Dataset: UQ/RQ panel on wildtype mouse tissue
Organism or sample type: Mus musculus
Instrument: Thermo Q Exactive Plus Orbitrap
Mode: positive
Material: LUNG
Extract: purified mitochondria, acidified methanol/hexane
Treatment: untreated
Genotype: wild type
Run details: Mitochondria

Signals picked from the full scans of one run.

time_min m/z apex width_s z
4.32 856.670 1.4e4 6 -
4.32 951.665 1.4e4 12 -
4.32 685.026 1.3e4 7 -
4.33 622.539 3.9e4 5 1
4.33 617.465 3.8e4 6 -
4.33 785.598 3.8e4 10 -
4.33 940.735 3.3e4 6 1
4.33 729.569 3.3e4 9 -
4.33 898.732 2.6e4 7 -
4.33 936.723 2.6e4 9 -
4.33 946.733 2.3e4 6 -
4.33 989.704 2.1e4 9 -
4.33 903.697 2.0e4 10 -
4.33 931.684 1.9e4 2 1
4.33 677.462 1.9e4 6 -
4.33 943.721 1.8e4 6 1
4.33 872.634 1.8e4 6 -
4.33 794.663 1.7e4 4 -
4.33 924.738 1.6e4 5 -
4.33 663.999 1.6e4 16 -
4.33 628.604 1.6e4 19 -
4.33 925.724 1.5e4 4 -
4.33 664.997 1.3e4 7 -
4.33 930.505 1.3e4 2 -
4.33 756.063 1.3e4 10 -
4.33 743.068 1.3e4 8 -
4.34 611.354 4.0e4 9 -
4.34 799.620 3.7e4 4 -
4.34 770.605 3.5e4 11 -
4.34 757.597 3.5e4 6 -
4.34 622.548 3.3e4 14 -
4.34 938.713 3.0e4 5 -
4.34 755.564 2.9e4 2 -
4.34 832.636 2.9e4 5 -
4.34 892.684 2.8e4 10 -
4.34 873.640 2.7e4 7 -
4.34 913.714 2.5e4 7 -
4.34 926.714 2.4e4 4 -
4.34 848.635 2.4e4 11 -
4.34 751.058 2.4e4 6 1
4.34 820.608 2.3e4 3 -
4.34 855.685 2.2e4 5 -
4.34 627.504 2.0e4 6 -
4.34 891.688 2.0e4 10 -
4.34 641.491 1.9e4 4 -
4.34 937.711 1.9e4 6 -
4.34 809.105 1.9e4 10 1
4.34 722.038 1.6e4 20 1
4.34 906.685 1.6e4 10 -
4.34 957.717 1.5e4 5 -
4.34 626.393 1.5e4 6 -
4.36 829.616 3.2e4 5 -
4.36 791.547 2.6e4 15 -
4.36 721.480 2.3e4 6 -
4.36 898.752 2.1e4 4 -
4.36 854.579 2.1e4 13 -
4.36 944.701 1.9e4 4 -
4.36 988.686 1.8e4 5 -
4.36 840.559 1.7e4 7 -
4.36 981.719 1.6e4 8 -
4.37 737.490 1.8e4 14 -
4.37 765.514 1.6e4 4 -
4.37 890.671 1.4e4 5 -
4.38 771.617 3.9e4 11 -
4.38 604.525 3.4e4 3 -
4.38 631.467 3.2e4 3 -
4.38 743.585 3.0e4 5 -
4.38 655.495 3.0e4 12 -
4.38 846.621 2.8e4 6 -
4.38 825.659 2.7e4 7 -
4.38 888.657 2.4e4 9 -
4.38 606.535 2.2e4 7 -
4.38 901.671 1.5e4 10 -
4.38 707.475 1.3e4 4 -
4.38 877.630 1.3e4 2 -
4.39 774.574 3.6e4 10 -
4.39 722.614 2.9e4 3 -
4.39 853.704 2.3e4 4 -
4.39 924.754 2.1e4 3 -
4.39 637.567 1.7e4 3 -
4.39 665.009 1.3e4 7 -
4.40 710.609 2.1e4 7 -
4.40 918.730 2.0e4 6 -
4.40 699.044 1.8e4 9 -
4.40 607.557 1.7e4 4 -
4.40 619.533 1.6e4 4 -
4.40 767.651 1.5e4 9 -
4.40 971.738 1.5e4 9 -
4.41 733.552 3.8e4 13 -
4.41 699.548 3.3e4 2 -
4.41 866.677 3.0e4 12 -
4.41 902.670 2.5e4 18 -
4.41 677.030 1.7e4 7 -
4.41 641.483 1.7e4 5 -
4.41 959.711 1.5e4 9 -
4.42 815.630 3.9e4 7 -
4.42 636.563 3.6e4 10 -
4.42 711.561 2.3e4 10 -
4.42 866.153 2.3e4 7 1
4.42 956.753 1.5e4 5 -
4.43 919.725 3.9e4 15 -
4.43 885.687 3.3e4 14 -
4.43 917.709 3.2e4 11 -
4.43 632.402 3.1e4 2 -
4.43 796.674 2.9e4 9 -
4.43 842.681 2.8e4 4 -
4.43 605.533 2.7e4 7 -
4.43 910.714 2.5e4 8 -
4.43 978.760 2.3e4 5 -
4.43 683.537 2.2e4 6 -
4.43 847.612 2.1e4 4 -
4.43 861.499 2.0e4 14 -
4.43 939.731 2.0e4 6 -
4.43 980.767 1.8e4 6 -
4.43 605.402 1.8e4 6 -
4.43 874.647 1.6e4 3 -
4.43 958.718 1.4e4 7 -
4.43 688.390 1.3e4 2 -
4.44 621.435 4.0e4 6 -
4.44 701.563 3.4e4 4 -
4.44 676.526 3.2e4 8 -
4.44 752.654 3.2e4 3 -
4.44 631.565 3.1e4 6 -
4.44 920.713 3.1e4 24 -
4.44 770.616 3.0e4 7 -
4.44 605.542 3.0e4 6 -
4.44 800.626 2.9e4 4 -
4.44 606.551 2.8e4 4 -
4.44 850.698 2.8e4 7 1
4.44 923.195 2.7e4 6 -
4.44 695.609 2.7e4 5 -
4.44 913.728 2.6e4 6 -
4.44 926.746 2.5e4 8 -
4.44 797.653 2.4e4 5 -
4.44 907.666 2.3e4 14 -
4.44 946.719 2.3e4 15 1
4.44 878.703 2.2e4 3 -
4.44 712.052 1.9e4 5 -
4.44 632.997 1.9e4 4 -
4.44 872.656 1.7e4 4 -
4.44 690.038 1.2e4 7 -
4.45 951.711 2.6e4 4 -
4.45 840.708 2.5e4 4 -
4.45 713.578 2.4e4 4 -
4.45 630.465 2.4e4 9 -
4.45 964.727 2.4e4 9 1
4.45 632.645 2.3e4 6 1
4.45 795.668 2.1e4 2 -
4.45 655.016 1.6e4 6 -
4.45 952.214 1.4e4 6 -
4.46 728.453 3.1e4 6 -
4.46 952.755 2.4e4 7 -
4.46 817.616 2.1e4 7 -
4.46 889.666 1.9e4 3 -
4.47 692.604 3.4e4 4 -
4.48 762.653 2.2e4 4 1
4.48 613.518 1.9e4 7 -
4.49 657.527 4.0e4 6 -
4.49 865.716 3.5e4 4 -
4.49 671.560 2.6e4 9 -
4.49 721.604 1.9e4 6 -
4.50 620.537 4.1e4 14 -
4.50 695.635 4.1e4 8 -
4.50 666.612 3.9e4 10 -
4.50 702.544 3.6e4 6 -
4.50 692.613 3.5e4 8 1
4.50 908.734 3.0e4 7 -
4.50 623.568 2.8e4 2 -
4.50 709.631 2.0e4 4 -
4.51 723.486 3.6e4 5 -
4.51 653.597 3.3e4 4 -
4.51 892.704 3.0e4 6 -
4.51 776.661 2.5e4 4 -
4.51 638.401 2.4e4 2 -
4.51 665.592 2.1e4 9 -
4.51 670.420 1.9e4 6 -
4.52 809.686 3.5e4 4 -
4.52 996.782 2.9e4 3 -
4.52 733.404 2.4e4 2 -
4.52 748.646 2.0e4 6 -
4.52 683.546 1.9e4 7 -
4.52 823.587 1.5e4 4 -
4.53 882.743 4.1e4 9 -
4.53 818.469 4.1e4 7 -
4.53 790.578 4.0e4 9 -
4.53 621.547 3.7e4 7 -
4.53 825.672 3.7e4 8 -
4.53 933.692 3.2e4 6 -
4.53 966.779 3.0e4 10 -
4.53 932.702 2.9e4 7 -
4.53 630.546 2.6e4 5 -
4.53 718.538 2.5e4 13 -
4.53 807.555 2.2e4 4 -
4.53 998.779 2.2e4 4 -
4.54 972.761 3.9e4 9 1
4.54 971.769 3.6e4 9 -
4.54 704.624 3.2e4 4 1
4.54 739.651 3.1e4 9 -
4.54 976.759 3.0e4 5 -
4.54 969.750 2.8e4 7 -
4.54 675.600 2.7e4 7 -
4.54 847.608 2.5e4 3 -
4.54 807.691 2.5e4 9 -
4.54 847.754 2.2e4 2 -
4.54 977.732 1.5e4 9 -
4.55 744.451 4.1e4 5 -
4.55 623.584 3.8e4 6 -
4.55 950.798 3.6e4 6 1
4.55 751.677 3.5e4 4 -
4.55 776.672 3.4e4 4 1
4.55 948.773 3.2e4 7 -
4.55 931.710 3.0e4 6 -
4.55 934.879 2.7e4 4 -
4.55 823.740 2.5e4 5 -
4.56 755.624 4.1e4 4 -
4.56 671.569 3.8e4 7 -
4.56 912.730 3.5e4 9 -
4.56 649.592 3.2e4 6 -
4.56 996.804 3.2e4 4 -
4.56 718.623 2.8e4 7 -
4.56 647.578 2.8e4 4 -
4.56 653.617 2.3e4 6 -
4.56 677.596 2.3e4 7 -
4.56 767.527 2.0e4 4 -
4.56 994.778 1.9e4 7 -
4.56 637.393 1.6e4 3 -
4.56 731.426 1.2e4 7 -
4.57 978.791 3.8e4 8 -
4.57 713.451 3.7e4 5 -
4.57 879.767 2.7e4 6 -
4.57 676.602 2.5e4 4 -
4.58 648.579 3.9e4 5 -
4.58 717.554 2.6e4 6 -
4.58 674.595 2.4e4 6 -
4.58 704.520 1.6e4 7 -
4.58 675.499 1.4e4 5 -
4.59 956.874 3.3e4 4 -
4.59 669.033 1.3e4 2 -
4.60 688.517 2.8e4 3 -
4.60 735.525 2.6e4 8 -
4.60 691.038 1.5e4 3 -
4.60 613.523 1.4e4 4 -
4.61 839.652 3.8e4 3 -
4.61 724.652 3.5e4 4 -
4.61 840.687 3.3e4 6 -
4.61 817.605 3.1e4 5 1
4.61 797.671 2.6e4 4 -
4.61 753.665 2.2e4 4 -
4.61 879.605 2.0e4 3 -
4.61 957.858 2.0e4 4 -
4.61 677.464 1.8e4 4 -
4.61 862.756 1.8e4 4 -
4.61 791.694 1.7e4 5 -
4.61 994.807 1.4e4 3 -
4.62 768.462 4.1e4 4 -
4.62 664.604 3.8e4 2 -
4.62 790.701 3.7e4 2 -
4.62 923.764 3.7e4 4 -
4.62 830.659 3.4e4 2 -
4.62 774.450 3.1e4 3 -
4.62 723.673 2.8e4 3 -
4.62 632.634 2.8e4 11 -
4.62 929.732 2.5e4 3 -
4.62 726.586 2.3e4 4 -
4.62 628.603 2.3e4 5 -
4.62 627.448 2.3e4 4 -
4.63 799.662 4.1e4 6 -
4.63 937.741 3.2e4 5 -
4.63 756.641 2.9e4 3 -
4.63 747.668 1.4e4 2 -
4.64 771.636 3.5e4 4 -
4.64 616.583 3.4e4 2 -
4.64 789.594 3.4e4 4 -
4.64 884.718 3.1e4 6 -
4.64 632.473 2.3e4 4 -
4.64 813.507 1.7e4 3 -
4.65 823.724 3.8e4 6 -
4.65 902.670 3.5e4 3 -
4.65 964.793 3.5e4 4 -
4.65 930.719 3.4e4 2 -
4.65 747.546 3.0e4 4 -
4.65 716.541 2.5e4 5 -
4.65 650.438 2.4e4 3 -
4.65 749.546 2.0e4 4 -
4.65 983.791 1.5e4 4 -
4.66 909.703 3.8e4 2 -
4.66 947.753 2.1e4 5 -
4.67 810.559 2.8e4 6 -
4.70 666.343 4.1e4 5 -
4.70 756.349 3.8e4 4 -
4.70 630.623 3.4e4 5 -
4.70 606.388 3.4e4 3 -
4.71 778.565 3.9e4 4 -
4.71 790.567 3.5e4 5 -
4.71 749.535 3.2e4 5 -
4.71 611.355 3.0e4 6 -
4.72 857.330 3.9e4 5 -
4.72 608.293 3.2e4 4 -
4.73 980.791 4.1e4 6 -
4.73 748.545 3.7e4 18 -
4.74 735.532 2.8e4 6 -
4.74 605.412 2.2e4 4 -
4.75 635.464 3.5e4 173 -
4.75 760.207 2.7e4 4 -
4.76 783.659 3.5e4 8 -
4.76 650.617 3.5e4 9 -
4.76 794.704 3.4e4 4 -
4.76 826.679 2.6e4 2 -
4.76 639.488 2.4e4 3 -
4.76 969.747 1.8e4 5 -
4.77 716.639 3.8e4 4 1
4.77 818.700 3.6e4 6 -
4.77 799.676 3.5e4 8 -
4.77 931.720 2.9e4 4 -
4.77 957.740 2.5e4 7 -
4.77 810.696 2.3e4 7 -
4.77 926.763 2.3e4 5 -
4.77 876.775 2.1e4 6 -
4.77 635.591 1.7e4 2 -
4.77 656.522 1.7e4 11 -
4.77 721.639 1.7e4 3 -
4.78 778.703 4.0e4 8 -
4.78 728.602 3.9e4 7 -
4.78 857.681 3.5e4 2 -
4.78 780.706 3.3e4 4 -
4.78 694.637 3.3e4 4 -
4.78 899.739 3.2e4 7 -
4.78 774.571 2.9e4 7 -
4.78 702.535 2.9e4 42 -
4.78 943.728 2.8e4 16 -
4.78 797.684 2.8e4 4 -
4.78 958.739 2.6e4 4 1
4.78 713.616 2.4e4 4 -
4.78 837.725 2.4e4 4 -
4.78 835.720 2.3e4 6 -
4.78 972.756 2.3e4 4 -
4.78 726.603 2.2e4 9 -
4.78 759.650 2.1e4 4 -
4.78 903.728 1.8e4 10 -
4.78 773.656 1.7e4 9 -
4.78 622.432 1.5e4 6 -
4.78 637.496 1.5e4 2 -
4.79 689.524 3.9e4 6 1
4.79 820.743 3.7e4 16 -
4.79 760.567 3.6e4 6 -
4.79 822.745 3.6e4 5 -
4.79 868.705 3.2e4 11 -
4.79 747.565 3.1e4 6 -
4.79 840.696 3.1e4 6 -
4.79 660.493 3.1e4 141 -
4.79 727.616 3.0e4 9 -
4.79 860.642 3.0e4 3 -
4.79 924.783 2.8e4 4 -
4.79 686.554 2.8e4 6 -
4.79 880.778 2.7e4 3 -
4.79 939.751 2.5e4 11 1
4.79 701.602 2.1e4 3 -
4.79 630.489 2.0e4 6 -
4.79 971.758 1.9e4 7 -
4.79 714.613 1.9e4 7 -
4.79 753.653 1.8e4 6 -
4.79 601.472 1.8e4 18 -
4.79 767.677 1.7e4 4 -
4.79 781.700 1.6e4 10 -
4.79 665.638 1.5e4 5 -
4.79 809.698 1.4e4 4 -
4.80 843.696 4.1e4 4 -
4.80 742.628 4.0e4 7 -
4.80 672.527 3.9e4 297 -
4.80 867.700 3.5e4 22 -
4.80 941.737 3.4e4 7 -
4.80 898.758 3.2e4 17 -
4.80 608.501 3.1e4 4 1
4.80 881.744 3.0e4 9 -
4.80 937.736 3.0e4 7 -
4.80 927.741 2.9e4 8 -
4.80 856.702 2.7e4 6 -
4.80 816.661 2.6e4 10 -
4.80 852.728 2.6e4 6 -
4.80 938.786 2.6e4 3 -
4.80 874.763 2.5e4 6 1
4.80 863.608 2.5e4 10 -
4.80 882.735 2.5e4 3 -
4.80 752.661 2.3e4 7 -
4.80 933.693 2.3e4 10 -
4.80 960.761 2.2e4 4 -
4.80 838.728 2.2e4 5 -
4.80 807.718 2.2e4 4 -
4.80 956.758 1.9e4 20 -
4.80 821.730 1.8e4 9 -
4.80 662.607 1.5e4 6 -
4.80 983.789 1.4e4 4 -
4.81 871.726 4.1e4 15 -
4.81 885.705 3.8e4 14 1
4.81 913.727 3.6e4 7 1
4.81 929.755 3.3e4 3 -
4.81 928.754 3.2e4 17 -
4.81 736.662 3.1e4 7 -
4.81 685.570 3.1e4 6 -
4.81 878.772 2.9e4 4 -
